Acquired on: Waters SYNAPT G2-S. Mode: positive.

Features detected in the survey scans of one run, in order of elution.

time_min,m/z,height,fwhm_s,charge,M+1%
7.43,289.178,2.1e3,16,-,-
7.43,315.195,2.0e3,20,-,-
7.43,513.207,1.3e3,16,-,-
7.43,464.281,1.2e3,28,1,40
7.43,517.245,7.3e2,20,-,-
7.43,357.204,4.2e2,28,-,-
7.43,345.166,4.0e2,23,-,-
7.43,361.149,3.0e2,31,-,-
7.51,551.281,1.2e3,20,-,-
7.51,507.256,1.1e3,44,-,-
7.51,515.225,9.2e2,28,-,-
7.51,429.298,7.5e2,45,-,-
7.51,305.210,5.0e2,25,-,-
7.51,251.164,3.3e2,28,-,-
7.57,581.328,2.7e3,12,1,35
7.57,505.277,9.5e2,33,-,-
7.57,443.200,6.1e2,28,-,-
7.57,285.147,5.2e2,25,-,-
7.57,467.262,3.4e2,20,-,-
7.62,497.268,2.0e3,33,-,-
7.62,350.253,1.7e3,23,-,-
7.62,433.181,1.2e3,15,-,-
7.70,535.287,2.0e3,13,-,-
7.70,491.261,1.9e3,13,-,-
7.70,141.984,1.5e3,161,-,-
7.70,447.234,1.5e3,20,-,-
7.70,403.208,6.1e2,28,-,-
7.70,273.166,5.2e2,20,-,-
7.70,112.968,2.9e2,64,-,-
7.76,157.085,2.7e2,63,-,-
7.84,115.965,1.8e3,116,-,-
7.84,507.290,9.4e2,24,-,-
7.84,117.960,8.4e2,109,-,-
7.84,531.255,5.1e2,40,-,-
7.84,509.305,3.3e2,24,-,-
7.84,495.295,2.7e2,24,-,-
7.84,263.199,1.8e2,16,-,-
7.90,239.162,2.2e3,24,-,-
7.90,279.093,8.7e2,133,-,-
7.90,191.179,3.4e2,28,-,-
7.97,173.132,1.0e3,31,-,-
7.97,575.287,5.7e2,20,-,-
7.97,195.089,2.6e2,41,-,-
7.97,116.972,2.2e2,67,-,-
7.97,251.124,1.8e2,43,-,-
8.03,293.209,7.6e2,20,-,-
8.03,245.152,6.6e2,23,-,-
8.03,256.301,6.5e2,12,-,-
8.03,125.108,2.1e2,33,-,-
8.03,307.225,2.1e2,28,-,-
8.03,359.212,1.5e2,24,-,-
8.09,153.067,3.0e2,28,-,-
8.17,140.992,4.3e2,39,-,-
8.17,339.192,3.6e2,36,-,-
8.17,213.110,3.2e2,28,-,-
8.17,325.199,2.8e2,20,-,-
8.17,105.954,2.0e2,28,-,-
8.17,100.013,1.8e2,24,-,-
8.17,119.089,1.8e2,39,-,-
8.22,367.245,6.9e2,21,-,-
8.22,327.191,3.0e2,39,-,-
8.22,247.169,2.5e2,43,-,-
8.30,286.311,2.2e3,23,-,-
8.30,271.189,1.3e3,16,-,-
8.30,436.345,9.1e2,28,-,-
8.30,102.955,5.6e2,104,-,-
8.30,230.143,3.5e2,28,-,-
8.30,187.094,2.1e2,20,-,-
8.36,139.989,3.8e3,141,-,-
8.36,329.208,8.2e2,28,-,-
8.36,315.196,6.0e2,16,-,-
8.36,200.201,4.1e2,36,-,-
8.36,137.071,2.4e2,44,-,-
8.36,302.079,2.2e2,31,-,-
8.36,337.323,1.8e2,21,-,-
8.44,100.958,2.3e3,158,-,-
8.44,100.511,4.7e2,68,-,-
8.44,195.121,2.8e2,43,-,-
8.44,143.982,2.5e2,39,-,-
8.44,119.958,2.0e2,28,-,-
8.44,136.048,2.0e2,60,-,-
8.50,289.154,2.2e3,16,-,-
8.50,360.363,1.5e3,12,-,-
8.50,365.230,3.8e2,20,-,-
8.50,181.072,3.7e2,31,-,-
8.50,174.091,3.4e2,128,-,-
8.50,125.072,3.0e2,35,-,-
8.50,179.062,2.7e2,35,-,-
8.50,215.090,2.5e2,39,-,-
8.50,317.206,2.3e2,33,-,-
8.55,385.178,1.0e3,25,-,-
8.55,263.199,6.4e2,20,-,-
8.55,133.976,3.6e2,67,-,-
8.55,250.180,3.0e2,16,-,-
8.63,335.219,3.1e3,16,-,-
8.63,381.110,2.9e3,16,-,-
8.63,140.994,4.9e2,36,-,-
8.63,207.109,4.0e2,31,-,-
8.69,625.361,2.5e3,21,-,-
8.69,395.240,2.1e3,16,-,-
